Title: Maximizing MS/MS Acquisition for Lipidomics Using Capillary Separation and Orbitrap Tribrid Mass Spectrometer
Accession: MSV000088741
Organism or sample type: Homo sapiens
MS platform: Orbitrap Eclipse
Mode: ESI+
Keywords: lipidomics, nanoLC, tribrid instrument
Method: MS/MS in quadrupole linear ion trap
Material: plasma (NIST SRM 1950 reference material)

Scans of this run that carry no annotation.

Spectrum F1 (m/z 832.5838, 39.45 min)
No.                 m/e                 Relative intensity
-----------------------------------------------------------
1                   649.6251            100
2                   183.9940            49
3                   773.5870            34
4                   561.5060            14
5                   146.9991            13
6                   627.6750            12
7                   535.5031            12
8                   86.1140             12
9                   601.5210            12
10                  354.9601            11
11                  533.4161            8
12                  573.4470            8
13                  489.1380            8
14                  95.0920             7
15                  298.9420            6
16                  547.4770            5
17                  341.2430            4
18                  533.7311            4

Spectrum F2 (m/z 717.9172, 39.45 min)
No.                 m/e                 Relative intensity
-----------------------------------------------------------
1                   512.9501            100
2                   386.7640            81
3                   580.9570            75
4                   470.8560            59
5                   608.0100            56
6                   428.9930            49
7                   443.8311            37
8                   485.9231            33
9                   516.7090            28
10                  593.9120            28
11                  544.8801            26
12                  565.9630            25
13                  523.7490            23
14                  538.8840            22
15                  385.7480            22
16                  184.0471            20
17                  495.7720            20
18                  384.6800            19

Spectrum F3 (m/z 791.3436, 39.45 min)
No.                 m/e                 Relative intensity
-----------------------------------------------------------
1                   184.1030            100
2                   315.3130            40
3                   314.2881            27
4                   519.4510            26
5                   577.6010            20
6                   495.5540            14
7                   775.4900            14
8                   549.4800            12
9                   493.3510            11
10                  521.5870            9
11                  95.0730             8
12                  547.4990            8
13                  521.1401            8
14                  575.6850            7
15                  265.2491            6
16                  651.3760            6
17                  605.5530            6
18                  135.1421            6

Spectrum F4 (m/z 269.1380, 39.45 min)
No.                 m/e                 Relative intensity
-----------------------------------------------------------
1                   99.0831             100
2                   57.0271             83
3                   100.0210            43
4                   55.0230             41
5                   158.0880            38
6                   71.0490             28
7                   228.0600            21
8                   88.0050             17
9                   95.0310             12
10                  252.1660            12
11                  83.0940             10
12                  110.1111            10
13                  143.0820            10
14                  69.0480             10
15                  55.9520             9
16                  86.0671             8
17                  154.0680            8
18                  224.9301            8

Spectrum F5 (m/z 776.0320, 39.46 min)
No.                 m/e                 Relative intensity
-----------------------------------------------------------
1                   513.8300            100
2                   470.8370            88
3                   555.9280            80
4                   517.7460            77
5                   719.0551            72
6                   512.9230            68
7                   270.9860            67
8                   440.2581            58
9                   567.0090            56
10                  582.0891            55
11                  546.0380            55
12                  444.8811            54
13                  545.7290            53
14                  580.9861            53
15                  544.7930            47
16                  502.8090            44
17                  524.8870            44
18                  443.9101            42

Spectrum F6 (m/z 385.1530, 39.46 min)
No.                 m/e                 Relative intensity
-----------------------------------------------------------
1                   227.0571            100
2                   225.0020            70
3                   241.0430            60
4                   358.8850            43
5                   149.0600            33
6                   223.1350            32
7                   221.0710            30
8                   300.9201            30
9                   226.0461            26
10                  90.9601             22
11                  73.0270             21
12                  229.0980            21
13                  166.9320            18
14                  297.0230            17
15                  301.2931            16
16                  298.0640            16
17                  331.1930            15
18                  299.1010            15

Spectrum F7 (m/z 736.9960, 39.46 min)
No.                 m/e                 Relative intensity
-----------------------------------------------------------
1                   659.0920            100
2                   552.8940            73
3                   468.8651            63
4                   525.8521            59
5                   426.6630            54
6                   510.7410            50
7                   617.0340            49
8                   619.8600            48
9                   511.1010            35
10                  384.8990            30
11                  538.0781            25
12                  427.1150            25
13                  539.7680            18
14                  553.9731            17
15                  384.4450            16
16                  584.9170            16
17                  511.9101            15
18                  542.7560            15

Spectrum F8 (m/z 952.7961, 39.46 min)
No.                 m/e                 Relative intensity
-----------------------------------------------------------
1                   102.1270            100
2                   264.1341            18
3                   619.4430            10
4                   573.7930            9
5                   354.7590            8
6                   704.6901            8
7                   589.5190            7
8                   193.1390            7
9                   100.1151            7
10                  297.9400            7
11                  470.1031            6
12                  628.7120            5
13                  298.9611            5
14                  462.1520            5
15                  521.4660            5
16                  613.5060            5
17                  285.9720            4
18                  184.0740            4

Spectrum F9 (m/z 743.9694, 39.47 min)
No.                 m/e                 Relative intensity
-----------------------------------------------------------
1                   620.8881            100
2                   538.8540            99
3                   496.8380            57
4                   511.6720            47
5                   511.9870            44
6                   469.6990            41
7                   412.7450            40
8                   525.8390            33
9                   454.9200            26
10                  399.8281            24
11                  183.9270            22
12                  427.8340            19
13                  454.5120            18
14                  470.1011            16
15                  354.9731            15
16                  578.6331            14
17                  385.0230            13
18                  468.7971            13

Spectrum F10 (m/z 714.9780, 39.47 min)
No.                 m/e                 Relative intensity
-----------------------------------------------------------
1                   509.9691            100
2                   425.8360            94
3                   383.6880            90
4                   605.1411            55
5                   467.6900            53
6                   513.8250            47
7                   468.0630            41
8                   541.9540            40
9                   482.9160            36
10                  355.7151            35
11                  578.0181            34
12                  398.6540            30
13                  577.6810            26
14                  440.7640            23
15                  590.8500            23
16                  397.8490            22
17                  424.8321            18
18                  562.9061            16

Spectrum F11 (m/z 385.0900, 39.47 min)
No.                 m/e                 Relative intensity
-----------------------------------------------------------
1                   356.6910            100
2                   225.0571            73
3                   221.1430            32
4                   239.0130            31
5                   298.9870            19
6                   98.9331             15
7                   167.0320            13
8                   149.0250            13
9                   295.0870            12
10                  227.0220            10
11                  90.9580             10
12                  72.9160             9
13                  102.1120            8
14                  202.0260            5
15                  123.0450            4
16                  356.0961            4
17                  334.6511            3
18                  184.1120            3

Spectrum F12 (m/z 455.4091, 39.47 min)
No.                 m/e                 Relative intensity
-----------------------------------------------------------
1                   231.1860            100
2                   70.9440             17
3                   149.1350            17
4                   385.8420            16
5                   167.1310            14
6                   81.0230             10
7                   357.7880            10
8                   56.9780             10
9                   437.2180            9
10                  111.1110            9
11                  213.2240            7
12                  185.1551            7
13                  143.0130            6
14                  159.1390            6
15                  401.4171            6
16                  95.9400             6
17                  239.1551            5
18                  125.0340            5

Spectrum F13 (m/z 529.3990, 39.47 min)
No.                 m/e                 Relative intensity
-----------------------------------------------------------
1                   184.0820            100
2                   104.0910            91
3                   369.2390            44
4                   185.1240            40
5                   512.4210            23
6                   105.1121            17
7                   406.1330            8
8                   474.2670            7
9                   453.3860            6
10                  319.1690            4
11                  418.1480            4
12                  471.5101            4
13                  258.1151            4
14                  257.7130            4
15                  428.3700            4
16                  369.7451            3
17                  412.0090            3
18                  347.4120            3

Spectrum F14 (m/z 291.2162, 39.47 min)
No.                 m/e                 Relative intensity
-----------------------------------------------------------
1                   121.0370            100
2                   56.9350             49
3                   197.0380            37
4                   104.9520            25
5                   59.0080             20
6                   123.1240            18
7                   109.0850            17
8                   245.2620            14
9                   94.9861             14
10                  99.1110             13
11                  255.1711            13
12                  82.9350             13
13                  273.1581            13
14                  81.0260             12
15                  231.0850            11
16                  175.1111            11
17                  189.1471            10
18                  243.1930            10

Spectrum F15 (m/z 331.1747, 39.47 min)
No.                 m/e                 Relative intensity
-----------------------------------------------------------
1                   98.9900             100
2                   228.9910            18
3                   270.9480            13
4                   73.0100             13
5                   313.1810            12
6                   176.9940            11
7                   108.0310            10
8                   91.0650             9
9                   54.9180             9
10                  56.9390             8
11                  149.1661            8
12                  95.0340             8
13                  83.0631             7
14                  80.9950             6
15                  161.1280            6
16                  117.0450            5
17                  159.0321            5
18                  189.1870            5

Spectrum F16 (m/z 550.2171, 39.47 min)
No.                 m/e                 Relative intensity
-----------------------------------------------------------
1                   384.7580            100
2                   426.8330            70
3                   468.9200            37
4                   356.6860            31
5                   510.9561            19
6                   241.0201            8
7                   239.0410            6
8                   240.1450            5
9                   372.0500            4
10                  355.6511            4
11                  223.0641            4
12                  226.9200            4
13                  224.9830            4
14                  167.0461            3
15                  149.0181            3
16                  398.6640            3
17                  296.9700            3
18                  221.0200            3

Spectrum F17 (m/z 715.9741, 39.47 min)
No.                 m/e                 Relative intensity
-----------------------------------------------------------
1                   512.9150            100
2                   428.8170            92
3                   386.8000            86
4                   470.7960            72
5                   607.9380            57
6                   485.6970            54
7                   580.9700            47
8                   516.7730            42
9                   358.6900            40
10                  401.7160            31
11                  523.6490            29
12                  443.8611            26
13                  356.8070            22
14                  566.8521            22
15                  427.8210            21
16                  400.7780            20
17                  545.1080            20
18                  495.8310            18

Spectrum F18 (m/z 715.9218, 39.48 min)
No.                 m/e                 Relative intensity
-----------------------------------------------------------
1                   510.9351            100
2                   384.7500            72
3                   426.8611            72
4                   468.8611            62
5                   578.9130            56
6                   514.8030            44
7                   606.0491            42
8                   542.9060            39
9                   441.8250            37
10                  399.6700            25
11                  483.7050            23
12                  592.0370            23
13                  564.8490            21
14                  356.8940            20
15                  400.7970            18
16                  563.9061            15
17                  484.1710            14
18                  398.7280            12

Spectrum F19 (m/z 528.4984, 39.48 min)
No.                 m/e                 Relative intensity
-----------------------------------------------------------
1                   184.0900            100
2                   102.1310            29
3                   511.3650            20
4                   86.0580             3
5                   258.1930            3

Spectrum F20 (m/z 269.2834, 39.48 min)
No.                 m/e                 Relative intensity
-----------------------------------------------------------
1                   99.0011             100
2                   54.9511             31
3                   56.9780             8
4                   68.9441             7
5                   81.1050             5
6                   97.0571             5
7                   82.9520             5
8                   209.0590            5
9                   95.0910             3
10                  125.1241            3
11                  71.0700             3
12                  111.1280            3
13                  195.1340            3
14                  213.2521            3
15                  241.0300            3
16                  149.1020            2
17                  123.0171            2

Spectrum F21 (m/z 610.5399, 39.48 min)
No.                 m/e                 Relative intensity
-----------------------------------------------------------
1                   355.0691            100
2                   355.8770            98
3                   499.1580            40
4                   356.3470            40
5                   202.0800            37
6                   238.9280            34
7                   576.3980            31
8                   576.7540            29
9                   499.5231            28
10                  515.6750            23
11                  419.8771            22
12                  313.1950            22
13                  299.9601            20
14                  512.0190            19
15                  545.4911            17
16                  68.9490             17
17                  147.1340            17
18                  91.0041             17

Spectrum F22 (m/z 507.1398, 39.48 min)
No.                 m/e                 Relative intensity
-----------------------------------------------------------
1                   381.8351            100
2                   123.0100            85
3                   353.9601            37
4                   423.8970            28
5                   124.0310            18
6                   412.1620            18
7                   104.1440            15
8                   466.1431            13
9                   479.7450            11
10                  465.7590            11
11                  395.6701            10
12                  153.9481            9
13                  367.6770            8
14                  481.7731            8
15                  403.0770            7
16                  428.8801            7
17                  70.9610             7
18                  461.9800            7

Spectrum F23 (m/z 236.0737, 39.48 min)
No.                 m/e                 Relative intensity
-----------------------------------------------------------
1                   219.0101            100
2                   140.9651            58
3                   95.0670             47
4                   180.0510            34
5                   56.9620             34
6                   104.0730            21
7                   57.9880             13
8                   55.9670             12
9                   77.0030             11
10                  102.1121            9
11                  104.9380            9
12                  135.0800            8
13                  179.0340            7
14                  58.9191             7
15                  133.1040            5
16                  176.1530            4
17                  208.0451            4
18                  106.9340            3

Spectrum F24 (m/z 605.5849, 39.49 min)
No.                 m/e                 Relative intensity
-----------------------------------------------------------
1                   299.3021            100
2                   346.2981            91
3                   605.5860            85
4                   570.5671            83
5                   265.2310            12
6                   97.0760             8
7                   95.0520             8
8                   85.1001             8
9                   135.1140            8
10                  71.0410             7
11                  109.0960            7
12                  81.0430             6
13                  123.0880            6
14                  225.1900            6
15                  267.2580            6
16                  83.0780             5
17                  272.0951            5
18                  264.1230            5

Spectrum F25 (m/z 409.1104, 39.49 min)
No.                 m/e                 Relative intensity
-----------------------------------------------------------
1                   228.9850            100
2                   271.0310            92
3                   109.0161            18
4                   56.9870             12
5                   83.0371             11
6                   69.0361             11
7                   383.0040            10
8                   349.1171            9
9                   167.0660            9
10                  95.0310             8
11                  80.9931             7
12                  353.4030            7
13                  391.1571            6
14                  202.9170            6
15                  147.1041            6
16                  123.0731            6
17                  325.3331            5
18                  354.7240            5

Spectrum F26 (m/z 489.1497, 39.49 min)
No.                 m/e                 Relative intensity
-----------------------------------------------------------
1                   411.1230            100
2                   104.9710            86
3                   123.0650            78
4                   418.7980            47
5                   419.2310            35
6                   327.1560            25
7                   149.0570            23
8                   377.2211            23
9                   74.0700             21
10                  167.0820            19
11                  90.9880             18
12                  401.1561            17
13                  176.7820            14
14                  380.7160            13
15                  400.8040            12
16                  383.1760            12
17                  433.1430            12
18                  328.0830            11

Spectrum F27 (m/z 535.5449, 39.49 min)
No.                 m/e                 Relative intensity
-----------------------------------------------------------
1                   237.2820            100
2                   219.2510            96
3                   70.9770             90
4                   97.1200             90
5                   123.0900            86
6                   85.0310             85
7                   81.0181             84
8                   149.1730            80
9                   56.9891             72
10                  68.9960             71
11                  111.0510            66
12                  121.1031            65
13                  205.1800            65
14                  125.0921            61
15                  107.1140            57
16                  135.0870            55
17                  493.8050            51
18                  167.1010            42

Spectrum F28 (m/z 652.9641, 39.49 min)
No.                 m/e                 Relative intensity
-----------------------------------------------------------
1                   555.9440            100
2                   513.9860            47
3                   513.6740            44
4                   471.8270            34
5                   531.6750            29
6                   556.3221            29
7                   528.9380            27
8                   470.7681            26
9                   588.0020            21
10                  532.0190            17
11                  429.5201            16
12                  465.9210            16
13                  553.9460            15
14                  386.8510            15
15                  617.0050            15
16                  387.7900            15
17                  299.0551            14
18                  542.8690            14

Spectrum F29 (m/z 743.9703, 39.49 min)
No.                 m/e                 Relative intensity
-----------------------------------------------------------
1                   621.8441            100
2                   184.0980            93
3                   539.8810            91
4                   497.9260            71
5                   512.8960            68
6                   470.7381            34
7                   413.7910            32
8                   428.7380            31
9                   455.7250            21
10                  527.0280            21
11                  469.7281            20
12                  454.8740            18
13                  703.0010            17
14                  484.7910            16
15                  511.9701            16
16                  579.7471            15
17                  357.7231            15
18                  620.8621            13

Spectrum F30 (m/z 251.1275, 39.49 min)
No.                 m/e                 Relative intensity
-----------------------------------------------------------
1                   58.9921             100
2                   149.0020            33
3                   99.0691             29
4                   56.9380             17
5                   233.0901            12
6                   94.9960             11
7                   153.0350            10
8                   120.0540            8
9                   191.1130            7
10                  177.0870            7
11                  135.0050            6
12                  123.1041            5
13                  163.1410            4
14                  81.0130             4
15                  121.0581            4
16                  69.0410             4
17                  109.0411            3
18                  205.2001            3

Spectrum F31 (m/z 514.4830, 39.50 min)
No.                 m/e                 Relative intensity
-----------------------------------------------------------
1                   356.7220            100
2                   384.7300            88
3                   398.7870            45
4                   426.6510            39
5                   458.2681            30
6                   430.6880            21
7                   371.1090            20
8                   357.7260            20
9                   385.1110            19
10                  400.0140            18
11                  356.0391            14
12                  370.2671            14
13                  102.0230            12
14                  496.5730            12
15                  372.2220            12
16                  399.4200            11
17                  134.9520            11
18                  285.3230            11

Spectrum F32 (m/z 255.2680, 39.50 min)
No.                 m/e                 Relative intensity
-----------------------------------------------------------
1                   57.0230             100
2                   199.1671            75
3                   83.0691             57
4                   69.0021             53
5                   195.1441            41
6                   97.0740             39
7                   54.9801             38
8                   95.0290             37
9                   121.1451            28
10                  142.0290            27
11                  135.0151            22
12                  159.1581            20
13                  85.1190             20
14                  171.0441            20
15                  81.1000             20
16                  71.0440             19
17                  107.0460            18
18                  125.0811            18

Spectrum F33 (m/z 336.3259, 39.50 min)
No.                 m/e                 Relative intensity
-----------------------------------------------------------
1                   319.1200            100
2                   95.0240             93
3                   123.0480            69
4                   96.9740             48
5                   221.2110            45
6                   151.0100            44
7                   56.9820             41
8                   109.0220            41
9                   80.9510             37
10                  135.1581            34
11                  70.9481             33
12                  149.0340            31
13                  68.9550             29
14                  66.9730             29
15                  133.0580            27
16                  83.0620             26
17                  54.9120             26
18                  171.1020            26

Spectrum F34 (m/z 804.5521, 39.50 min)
No.                 m/e                 Relative intensity
-----------------------------------------------------------
1                   622.6091            100
2                   746.5630            46
3                   184.1690            36
4                   146.8970            22
5                   621.4531            14
6                   313.2810            10
7                   600.7841            10
8                   86.0800             9
9                   745.5010            7
10                  552.2180            6
11                  608.5341            5
12                  125.0280            5
13                  621.8491            5
14                  123.0760            4
15                  441.1710            4
16                  71.0801             4
17                  552.6380            4
18                  447.9641            4

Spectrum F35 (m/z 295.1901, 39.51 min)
No.                 m/e                 Relative intensity
-----------------------------------------------------------
1                   225.0300            100
2                   91.0400             24
3                   73.0741             22
4                   57.0121             17
5                   227.0650            14
6                   249.1390            5
7                   149.1280            5
8                   221.0860            4
9                   277.0991            4
10                  175.1351            3
11                  165.0470            2
12                  133.1631            2
13                  137.0880            2
14                  231.1770            2
15                  203.0911            2
16                  147.1150            2
17                  95.0211             2

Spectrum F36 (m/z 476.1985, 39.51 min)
No.                 m/e                 Relative intensity
-----------------------------------------------------------
1                   142.0531            100
2                   372.1580            42
3                   149.1120            34
4                   88.0740             32
5                   301.1141            29
6                   224.9860            24
7                   241.1130            24
8                   301.9441            23
9                   226.0240            23
10                  297.0421            21
11                  239.0690            21
12                  297.9390            21
13                  169.0870            20
14                  237.1540            18
15                  168.0951            18
16                  223.1030            17
17                  201.9040            17
18                  422.9961            17

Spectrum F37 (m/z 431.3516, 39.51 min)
No.                 m/e                 Relative intensity
-----------------------------------------------------------
1                   167.0650            100
2                   360.8750            58
3                   207.0931            33
4                   72.9850             31
5                   123.0470            31
6                   165.0300            27
7                   361.3151            26
8                   90.9610             21
9                   148.8870            20
10                  413.0851            19
11                  221.1091            19
12                  169.0180            19
13                  133.0040            18
14                  217.0310            18
15                  189.1440            17
16                  57.0230             16
17                  371.2421            16
18                  225.1601            15

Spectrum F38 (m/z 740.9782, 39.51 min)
No.                 m/e                 Relative intensity
-----------------------------------------------------------
1                   184.0941            100
2                   495.5040            29
3                   508.7891            26
4                   467.5431            25
5                   451.8271            23
6                   185.0800            22
7                   523.0520            22
8                   617.7930            22
9                   535.8550            13
10                  493.9430            13
11                  123.0471            12
12                  481.4270            11
13                  466.7210            11
14                  523.4500            10
15                  494.7141            10
16                  540.8890            9
17                  509.5850            9
18                  256.3070            8

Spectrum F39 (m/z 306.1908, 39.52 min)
No.                 m/e                 Relative intensity
-----------------------------------------------------------
1                   98.9790             100
2                   88.0781             14
3                   73.0200             11
4                   112.9850            8
5                   218.0921            8
6                   54.9070             8
7                   246.2571            8
8                   123.1151            7
9                   104.8841            6
10                  144.9960            6
11                  132.9601            6
12                  219.1320            5
13                  68.8961             5
14                  288.3170            5
15                  111.9870            5
16                  120.0781            5
17                  173.0971            5
18                  118.0130            5

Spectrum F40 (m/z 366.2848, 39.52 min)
No.                 m/e                 Relative intensity
-----------------------------------------------------------
1                   100.9591            100
2                   56.9960             87
3                   331.2840            72
4                   87.9670             61
5                   97.0630             59
6                   58.9671             48
7                   157.0651            45
8                   349.2751            43
9                   71.0340             40
10                  197.9890            40
11                  95.0380             35
12                  83.1120             34
13                  69.0250             31
14                  59.9720             29
15                  121.1200            29
16                  306.3320            29
17                  193.0640            23
18                  135.0831            21

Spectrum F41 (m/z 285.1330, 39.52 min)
No.                 m/e                 Relative intensity
-----------------------------------------------------------
1                   142.0450            100
2                   56.9680             85
3                   99.0110             82
4                   143.0520            77
5                   144.0920            75
6                   269.0100            59
7                   54.9501             49
8                   71.0180             44
9                   225.1380            37
10                  89.0940             36
11                  159.9180            34
12                  163.0330            31
13                  160.9770            29
14                  62.8940             26
15                  223.1420            26
16                  81.0780             26
17                  197.0460            25
18                  267.2080            25

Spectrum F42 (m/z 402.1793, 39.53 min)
No.                 m/e                 Relative intensity
-----------------------------------------------------------
1                   227.0050            100
2                   225.0570            61
3                   98.9990             56
4                   241.0860            49
5                   297.0010            42
6                   223.0541            41
7                   300.9510            40
8                   298.9820            29
9                   318.1601            26
10                  100.0240            25
11                  239.0330            20
12                  168.9120            19
13                  315.0781            19
14                  73.0640             18
15                  151.0610            18
16                  240.1151            18
17                  226.0740            16
18                  295.1350            15

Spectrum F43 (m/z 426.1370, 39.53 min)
No.                 m/e                 Relative intensity
-----------------------------------------------------------
1                   228.9890            100
2                   355.9771            94
3                   271.0101            52
4                   383.7281            48
5                   101.0370            19
6                   348.9951            18
7                   354.7401            17
8                   397.6710            14
9                   99.0080             13
10                  202.0411            10
11                  329.8380            9
12                  408.3660            9
13                  289.0820            8
14                  409.0540            8
15                  212.1170            8
16                  102.0900            8
17                  369.9611            7
18                  231.0430            7

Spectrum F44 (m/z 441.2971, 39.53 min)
No.                 m/e                 Relative intensity
-----------------------------------------------------------
1                   99.1121             100
2                   352.0861            35
3                   381.3470            8
4                   158.9790            6
5                   153.0810            4
6                   181.1290            4
7                   315.1430            3
8                   97.0611             3
9                   111.0481            3
10                  95.0540             3
11                  265.2751            2
12                  71.0321             2
13                  371.7530            2
14                  385.2510            2
15                  56.9330             2
16                  121.1021            2
17                  102.0791            2

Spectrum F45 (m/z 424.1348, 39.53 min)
No.                 m/e                 Relative intensity
-----------------------------------------------------------
1                   99.0831             100
2                   353.8920            44
3                   355.9921            6
4                   56.9461             6
5                   352.1300            6
6                   102.0850            4
7                   123.0291            4
8                   89.1140             4
9                   59.0810             4
10                  157.1570            4
11                  364.0070            4
12                  381.2610            4
13                  71.0410             3
14                  132.9910            3
15                  382.2680            3
16                  202.0210            3
17                  388.8920            3
18                  285.2960            2

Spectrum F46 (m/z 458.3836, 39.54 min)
No.                 m/e                 Relative intensity
-----------------------------------------------------------
1                   127.0121            100
2                   308.3510            68
3                   199.0390            57
4                   203.0360            52
5                   71.0780             19
6                   441.3340            18
7                   88.0321             14
8                   181.0301            14
9                   139.1020            13
10                  402.0380            11
11                  315.3091            10
12                  153.0130            10
13                  307.1701            9
14                  210.0160            8
15                  357.6971            8
16                  440.1660            8
17                  184.9851            8
18                  345.3351            8

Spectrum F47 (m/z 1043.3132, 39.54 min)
No.                 m/e                 Relative intensity
-----------------------------------------------------------
1                   552.9570            100
2                   510.8170            75
3                   468.7640            66
4                   584.8710            47
5                   525.8851            41
6                   384.8250            39
7                   356.7401            32
8                   520.7870            29
9                   426.7090            25
10                  469.2040            22
11                  524.8840            18
12                  560.8101            17
13                  565.0370            14
14                  551.9630            14
15                  698.7241            13
16                  440.9100            13
17                  442.0181            12
18                  355.7780            12

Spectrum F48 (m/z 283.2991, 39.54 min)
No.                 m/e                 Relative intensity
-----------------------------------------------------------
1                   142.0771            100
2                   54.9721             10

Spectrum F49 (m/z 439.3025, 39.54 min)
No.                 m/e                 Relative intensity
-----------------------------------------------------------
1                   383.0690            100
2                   327.0800            85
3                   379.3800            18
4                   56.9561             9
5                   102.0891            6
6                   421.0020            3
7                   328.1750            3
8                   120.9260            2
9                   111.0860            2
10                  95.0930             2

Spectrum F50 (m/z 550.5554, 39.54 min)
No.                 m/e                 Relative intensity
-----------------------------------------------------------
1                   239.0690            100
2                   221.0670            59
3                   225.0350            54
4                   299.0600            48
5                   295.1161            38
6                   369.2281            36
7                   149.0350            23
8                   167.0840            23
9                   354.9701            20
10                  95.0760             12
11                  83.0410             9
12                  72.9580             9
13                  97.1020             9
14                  313.1330            9
15                  238.1640            8
16                  281.0381            8
17                  91.0390             7
18                  466.8221            6

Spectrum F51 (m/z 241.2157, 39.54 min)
No.                 m/e                 Relative intensity
-----------------------------------------------------------
1                   55.0410             100
2                   56.9750             92
3                   223.1950            87
4                   97.0181             58
5                   69.0560             48
6                   185.0680            48
7                   109.0060            47
8                   83.1170             45
9                   70.9620             44
10                  95.1180             43
11                  111.0680            34
12                  125.0480            34
13                  81.0210             33
14                  121.0401            31
15                  180.9680            31
16                  66.9650             30
17                  113.0560            26
18                  114.0650            25

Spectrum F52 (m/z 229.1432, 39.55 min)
No.                 m/e                 Relative intensity
-----------------------------------------------------------
1                   100.0940            100
2                   69.0750             16
3                   114.0851            11
4                   115.0860            8
5                   88.1180             7
6                   55.0160             6
7                   150.9810            3
8                   83.0820             3
9                   142.1340            3
10                  105.0750            2

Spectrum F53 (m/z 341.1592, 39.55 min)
No.                 m/e                 Relative intensity
-----------------------------------------------------------
1                   99.0490             100
2                   91.0830             30
3                   72.9670             27
4                   54.9330             14
5                   324.9611            12
6                   56.9661             7
7                   95.0250             5
8                   269.1970            5
9                   71.0460             4
10                  81.0710             4
11                  108.9540            3
12                  85.0910             3
13                  83.1180             3
14                  323.0851            2

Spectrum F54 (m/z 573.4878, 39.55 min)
No.                 m/e                 Relative intensity
-----------------------------------------------------------
1                   95.1171             100
2                   81.0321             78
3                   93.0820             43
4                   67.0100             41
5                   135.1220            41
6                   83.0631             39
7                   71.0571             39
8                   261.1790            36
9                   123.0890            36
10                  85.0560             34
11                  239.1871            33
12                  97.0581             32
13                  69.0141             29
14                  79.0321             28
15                  313.2680            24
16                  133.0521            24
17                  317.2860            21
18                  119.0411            19

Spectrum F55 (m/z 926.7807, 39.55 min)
No.                 m/e                 Relative intensity
-----------------------------------------------------------
1                   575.6800            100
2                   75.0800             98
3                   780.5421            65
4                   621.3680            48
5                   779.5460            47
6                   183.9070            47
7                   665.0990            45
8                   598.3420            45
9                   286.8030            45
10                  810.4880            42
11                  791.1900            41
12                  878.3660            41
13                  534.9970            39
14                  745.5490            39
15                  410.1870            39
16                  787.0710            39
17                  330.8940            38
18                  86.0900             37

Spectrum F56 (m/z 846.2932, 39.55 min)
No.                 m/e                 Relative intensity
-----------------------------------------------------------
1                   239.0340            100
2                   225.0620            73
3                   221.0170            67
4                   286.1250            52
5                   295.0400            46
6                   551.4510            45
7                   550.4130            43
8                   299.2390            39
9                   149.1460            37
10                  573.4800            36
11                  572.5710            30
12                  183.9791            29
13                  577.5851            29
14                  574.4780            28
15                  549.5960            25
16                  298.8720            24
17                  369.0670            21
18                  550.7921            19

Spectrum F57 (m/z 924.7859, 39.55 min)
No.                 m/e                 Relative intensity
-----------------------------------------------------------
1                   467.4400            100
2                   577.5441            68
3                   748.5560            64
4                   493.3491            59
5                   124.9651            45
6                   215.0100            42
7                   184.1581            42
8                   491.4281            41
9                   96.9931             40
10                  675.3461            38
11                  81.0410             36
12                  110.9621            35
13                  599.7310            34
14                  606.4880            31
15                  732.8530            30
16                  566.5040            30
17                  155.1930            29
18                  721.7451            28

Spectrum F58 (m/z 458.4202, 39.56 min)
No.                 m/e                 Relative intensity
-----------------------------------------------------------
1                   127.1200            100
2                   308.2340            52
3                   199.0991            32
4                   203.0881            31
5                   153.1070            10
6                   88.0051             8
7                   315.3100            8
8                   181.2270            8
9                   180.9041            8
10                  133.0631            8
11                  74.0370             7
12                  70.8860             6
13                  351.0970            6
14                  375.0150            6
15                  109.0730            5
16                  139.0400            5
17                  189.0500            5
18                  177.1420            4

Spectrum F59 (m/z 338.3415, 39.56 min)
No.                 m/e                 Relative intensity
-----------------------------------------------------------
1                   56.9650             100
2                   210.2020            71
3                   249.2490            67
4                   100.1280            53
5                   182.1261            48
6                   69.0400             40
7                   227.2170            39
8                   83.1140             32
9                   96.9731             31
10                  149.0750            31
11                  98.0490             28
12                  110.9860            28
13                  85.0190             28
14                  94.9970             27
15                  54.9490             26
16                  121.0350            26
17                  88.0250             26
18                  326.2921            25

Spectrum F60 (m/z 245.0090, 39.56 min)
No.                 m/e                 Relative intensity
-----------------------------------------------------------
1                   115.0900            100
2                   69.0100             50
3                   217.9990            18
4                   96.9820             14
5                   54.9501             13
6                   161.9000            12
7                   111.0680            11
8                   95.1010             10
9                   82.9741             9
10                  98.9870             9
11                  108.9910            7
12                  80.9471             7
13                  189.9221            7
14                  204.2140            6
15                  185.9840            6
16                  122.0520            6
17                  113.9010            5
18                  182.0710            5

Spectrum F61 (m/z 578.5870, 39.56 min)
No.                 m/e                 Relative intensity
-----------------------------------------------------------
1                   95.1050             100
2                   97.1180             92
3                   536.9481            76
4                   83.0980             62
5                   265.1530            60
6                   71.0230             57
7                   81.0991             49
8                   69.0300             41
9                   163.0160            40
10                  111.0331            38
11                  66.9600             37
12                  522.9291            35
13                  109.0730            35
14                  85.1170             30
15                  507.0920            29
16                  266.1790            25
17                  84.1150             25
18                  247.2001            24

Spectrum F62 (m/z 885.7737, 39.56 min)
No.                 m/e                 Relative intensity
-----------------------------------------------------------
1                   184.0060            100
2                   86.1181             72
3                   282.8300            71
4                   222.9101            70
5                   728.0770            66
6                   145.0670            63
7                   758.7500            60
8                   502.3521            59
9                   734.5000            58
10                  463.8400            55
11                  702.4770            54
12                  633.4700            53
13                  594.4830            53
14                  726.5250            52
15                  578.4060            52
16                  564.5850            52
17                  785.8390            52
18                  566.8780            50

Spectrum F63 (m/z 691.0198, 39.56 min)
No.                 m/e                 Relative intensity
-----------------------------------------------------------
1                   548.8790            100
2                   507.0190            76
3                   521.7480            74
4                   464.7590            65
5                   422.6911            57
6                   465.1990            41
7                   631.0071            33
8                   577.8060            33
9                   395.7561            31
10                  539.2240            28
11                  446.6710            27
12                  478.8720            26
13                  442.9820            25
14                  549.2520            25
15                  416.6810            24
16                  438.9021            23
17                  441.0690            21
18                  570.0350            20

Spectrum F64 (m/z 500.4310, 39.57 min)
No.                 m/e                 Relative intensity
-----------------------------------------------------------
1                   74.0100             100
2                   203.1640            11
3                   102.0351            4
4                   211.1240            4
5                   58.9000             3
6                   117.0970            3
7                   88.0240             2
8                   326.1750            2
9                   57.0480             2
10                  252.7620            2

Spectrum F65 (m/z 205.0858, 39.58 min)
No.                 m/e                 Relative intensity
-----------------------------------------------------------
1                   177.9811            100
2                   150.0400            78
3                   188.0360            57
4                   149.0800            42
5                   162.0730            36
6                   163.9470            35
7                   132.9980            33
8                   165.0731            31
9                   124.1101            28
10                  191.1200            28
11                  124.9911            26
12                  97.0210             24
13                  118.9990            24
14                  145.9690            21
15                  119.8400            20
16                  121.0850            19
17                  179.0290            19
18                  55.9071             17

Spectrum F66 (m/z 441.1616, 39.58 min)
No.                 m/e                 Relative intensity
-----------------------------------------------------------
1                   371.7460            100
2                   98.9820             87
3                   353.0770            47
4                   399.8250            36
5                   88.1120             34
6                   58.9110             32
7                   357.9301            30
8                   60.0220             27
9                   342.1810            26
10                  123.0120            22
11                  199.0320            22
12                  184.0950            19
13                  99.9710             19
14                  185.0980            15
15                  407.2240            15
16                  74.0370             15
17                  181.1570            15
18                  135.0710            14

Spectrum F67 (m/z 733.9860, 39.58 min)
No.                 m/e                 Relative intensity
-----------------------------------------------------------
1                   184.0760            100
2                   510.8430            47
3                   468.8931            34
4                   578.9560            31
5                   592.0510            25
6                   484.0391            24
7                   426.6760            23
8                   526.9040            21
9                   605.9781            19
10                  656.0350            19
11                  522.8771            18
12                  563.8940            17
13                  534.5500            17
14                  427.0470            17
15                  424.9691            16
16                  514.9010            15
17                  217.0990            15
18                  514.5410            14

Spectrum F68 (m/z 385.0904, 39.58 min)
No.                 m/e                 Relative intensity
-----------------------------------------------------------
1                   358.7401            100
2                   227.0580            42
3                   225.0650            21
4                   223.1201            15
5                   226.0350            11
6                   148.9121            10
7                   167.0070            10
8                   73.0330             9
9                   241.0090            8
10                  162.0060            8
11                  90.9940             8
12                  238.9520            7
13                  299.1411            6
14                  245.9120            6
15                  228.8631            6
16                  297.1580            5
17                  150.9780            5
18                  300.9920            4

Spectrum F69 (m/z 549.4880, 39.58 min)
No.                 m/e                 Relative intensity
-----------------------------------------------------------
1                   95.0680             100
2                   71.0131             65
3                   81.1011             63
4                   83.0720             55
5                   97.0861             51
6                   69.0000             46
7                   109.1030            43
8                   85.0360             39
9                   135.1260            38
10                  123.0480            37
11                  121.0301            33
12                  111.0580            31
13                  237.2550            28
14                  239.2161            26
15                  66.9931             24
16                  137.1750            21
17                  211.1380            18
18                  265.2470            16

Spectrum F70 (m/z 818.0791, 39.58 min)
No.                 m/e                 Relative intensity
-----------------------------------------------------------
1                   184.0170            100
2                   552.9210            49
3                   185.1190            40
4                   585.0560            27
5                   186.1871            15
6                   358.9290            13
7                   468.8000            13
8                   426.6801            13
9                   357.9761            12
10                  613.0450            12
11                  552.2010            12
12                  299.2211            12
13                  534.9481            11
14                  442.0290            11
15                  525.9861            10
16                  568.9880            10
17                  355.0630            9
18                  799.8610            9

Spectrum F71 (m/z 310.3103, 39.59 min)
No.                 m/e                 Relative intensity
-----------------------------------------------------------
1                   101.0090            100
2                   58.9650             88
3                   56.9430             45
4                   83.0950             29
5                   69.0050             26
6                   97.0790             26
7                   111.0501            22
8                   59.9620             19
9                   293.3250            18
10                  250.1421            17
11                  70.9640             17
12                  81.0591             15
13                  114.1411            14
14                  121.0880            14
15                  123.0010            14
16                  94.9840             14
17                  292.2631            13
18                  135.1110            12

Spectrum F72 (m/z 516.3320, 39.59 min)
No.                 m/e                 Relative intensity
-----------------------------------------------------------
1                   102.0480            100
2                   119.0970            31
3                   355.2881            27
4                   327.2510            11
5                   127.0711            7
6                   460.4160            6
7                   415.3101            6
8                   74.0590             5
9                   499.3061            4
10                  326.9010            4
11                  90.0741             4
12                  134.9581            3
13                  457.1501            3
14                  284.8660            3
15                  107.0350            3
16                  481.6601            3
17                  421.0040            2
18                  155.0880            2

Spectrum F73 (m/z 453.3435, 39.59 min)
No.                 m/e                 Relative intensity
-----------------------------------------------------------
1                   435.3290            100
2                   210.1810            49
3                   209.2370            40
4                   336.3630            22
5                   95.0010             18
6                   121.1160            17
7                   56.9151             15
8                   369.0740            15
9                   417.2001            15
10                  123.0151            12
11                  411.1190            11
12                  355.6780            11
13                  343.1600            9
14                  381.1850            8
15                  411.7210            8
16                  83.0490             7
17                  133.0610            7
18                  389.7201            6

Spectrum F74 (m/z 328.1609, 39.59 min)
No.                 m/e                 Relative intensity
-----------------------------------------------------------
1                   239.0450            100
2                   221.1040            95
3                   225.0220            41
4                   98.9560             22
5                   56.9701             13
6                   233.8040            10
7                   268.1360            9
8                   311.2131            9
9                   72.8830             9
10                  91.0650             8
11                  244.1190            8
12                  233.0500            8
13                  154.1600            7
14                  175.0250            6
15                  265.3111            6
16                  97.1030             5
17                  208.8490            5
18                  161.0850            5
